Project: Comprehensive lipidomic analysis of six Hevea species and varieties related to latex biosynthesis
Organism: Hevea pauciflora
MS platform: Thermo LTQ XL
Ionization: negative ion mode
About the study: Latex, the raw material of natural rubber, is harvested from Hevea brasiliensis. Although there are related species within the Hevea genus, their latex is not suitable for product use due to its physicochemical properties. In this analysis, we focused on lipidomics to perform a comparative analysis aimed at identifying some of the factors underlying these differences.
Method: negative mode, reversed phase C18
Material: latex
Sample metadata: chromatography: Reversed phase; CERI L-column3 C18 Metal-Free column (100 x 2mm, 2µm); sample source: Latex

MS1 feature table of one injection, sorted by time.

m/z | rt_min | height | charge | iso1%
944.2 | 29.50 | 2.3e3 | - | -
883.2 | 29.57 | 4.0e3 | - | -
714.2 | 29.64 | 1.6e4 | - | -
806.2 | 29.64 | 1.1e4 | - | -
303.9 | 29.64 | 1.6e3 | - | -
925.2 | 29.85 | 6.9e3 | 1 | 64
1002.3 | 30.12 | 6.6e3 | - | -
226.9 | 30.12 | 4.6e3 | - | -
406.0 | 30.12 | 3.6e3 | - | -
882.2 | 30.19 | 1.0e4 | - | -
233.2 | 30.19 | 6.7e3 | - | -
485.3 | 30.33 | 1.0e4 | 1 | 33
503.1 | 30.33 | 2.8e3 | - | -
637.1 | 30.39 | 7.4e3 | 1 | 43
791.2 | 30.46 | 3.8e3 | - | -
263.9 | 30.53 | 3.1e3 | - | -
219.8 | 30.53 | 2.7e3 | - | -
250.2 | 30.53 | 2.4e3 | - | -
249.1 | 30.86 | 1.4e4 | - | -
501.1 | 31.00 | 1.4e4 | - | -
1078.3 | 31.00 | 4.8e3 | - | -
685.2 | 31.19 | 3.7e3 | - | -
316.9 | 31.30 | 6.6e3 | - | -
367.9 | 31.30 | 3.0e3 | - | -
502.1 | 31.37 | 4.3e3 | - | -
452.9 | 31.37 | 2.2e3 | - | -
1262.7 | 31.42 | 2.6e3 | - | -
316.9 | 31.47 | 5.2e3 | - | -
882.2 | 31.48 | 2.9e3 | - | -
425.1 | 31.48 | 2.9e3 | - | -
250.1 | 31.48 | 2.0e3 | - | -
1122.3 | 31.53 | 2.8e3 | - | -
233.2 | 31.57 | 6.1e3 | - | -
1129.3 | 31.58 | 7.2e3 | - | -
543.1 | 31.61 | 4.9e3 | - | -
642.1 | 31.62 | 2.7e3 | - | -
206.8 | 31.64 | 1.4e3 | - | -
1146.0 | 31.70 | 2.3e3 | - | -
789.2 | 31.75 | 4.3e3 | - | -
593.2 | 31.78 | 5.3e3 | - | -
233.2 | 31.81 | 6.2e3 | - | -
1129.3 | 31.88 | 7.1e3 | - | -
249.1 | 31.93 | 1.6e4 | - | -
713.2 | 31.93 | 3.1e3 | - | -
594.2 | 31.94 | 2.3e3 | - | -
1262.7 | 31.96 | 2.5e3 | - | -
543.1 | 31.98 | 5.4e3 | - | -
425.1 | 31.98 | 2.5e3 | - | -
266.5 | 31.99 | 1.4e3 | - | -
247.4 | 32.03 | 1.5e3 | - | -
543.0 | 32.05 | 4.4e3 | - | -
249.1 | 32.17 | 1.4e4 | - | -
242.9 | 32.27 | 2.9e3 | - | -
250.1 | 32.27 | 2.6e3 | - | -
304.9 | 32.29 | 3.3e3 | - | -
543.1 | 32.30 | 5.9e3 | 1 | 28
1146.0 | 32.37 | 2.4e3 | - | -
1262.7 | 32.44 | 2.6e3 | - | -
214.9 | 32.45 | 2.3e3 | - | -
233.2 | 32.46 | 6.4e3 | - | -
1122.3 | 32.46 | 2.9e3 | - | -
502.1 | 32.49 | 2.5e3 | - | -
641.1 | 32.60 | 1.1e4 | - | -
304.9 | 32.69 | 7.7e3 | - | -
242.9 | 32.70 | 3.7e3 | - | -
214.9 | 32.70 | 2.5e3 | - | -
1129.3 | 32.75 | 7.5e3 | - | -
425.1 | 32.76 | 2.3e3 | - | -
1262.7 | 32.84 | 3.0e3 | - | -
434.9 | 32.95 | 2.3e3 | - | -
233.2 | 33.10 | 5.0e3 | - | -
501.1 | 33.14 | 5.6e3 | - | -
233.2 | 33.24 | 4.6e3 | - | -
250.1 | 33.28 | 2.5e3 | - | -
1122.3 | 33.31 | 2.9e3 | - | -
1146.0 | 33.32 | 2.1e3 | - | -
434.9 | 33.34 | 3.8e3 | - | -
304.9 | 33.35 | 1.1e4 | - | -
1262.7 | 33.38 | 2.4e3 | - | -
250.2 | 33.45 | 2.5e3 | - | -
502.2 | 33.45 | 1.8e3 | - | -
214.9 | 33.46 | 3.1e3 | - | -
434.9 | 33.54 | 2.9e3 | - | -
880.4 | 33.54 | 2.1e3 | - | -
249.1 | 33.55 | 1.3e4 | - | -
1262.6 | 33.55 | 2.7e3 | - | -
210.9 | 33.56 | 2.9e3 | - | -
250.2 | 33.61 | 3.0e3 | - | -
543.1 | 33.68 | 6.6e3 | - | -
233.2 | 33.75 | 5.7e3 | - | -
543.1 | 33.77 | 6.8e3 | - | -
321.9 | 33.81 | 2.1e3 | - | -
210.9 | 33.82 | 2.9e3 | - | -
250.1 | 33.88 | 2.1e3 | - | -
233.2 | 33.94 | 5.8e3 | - | -
1262.7 | 33.94 | 2.3e3 | - | -
1190.6 | 33.95 | 1.7e3 | - | -
880.4 | 34.01 | 2.0e3 | - | -
544.1 | 34.04 | 2.4e3 | - | -
214.9 | 34.05 | 2.7e3 | - | -
233.2 | 34.07 | 6.8e3 | - | -
1163.1 | 34.11 | 1.7e3 | - | -
210.9 | 34.18 | 2.7e3 | - | -
1146.0 | 34.37 | 2.6e3 | - | -
641.1 | 34.46 | 8.9e3 | - | -
1262.7 | 34.49 | 2.5e3 | - | -
880.4 | 34.58 | 2.4e3 | - | -
249.1 | 34.64 | 1.4e4 | - | -
1190.6 | 34.65 | 2.2e3 | - | -
425.1 | 34.72 | 2.4e3 | - | -
880.4 | 34.72 | 2.1e3 | - | -
250.2 | 34.81 | 2.7e3 | - | -
1146.0 | 34.89 | 2.2e3 | - | -
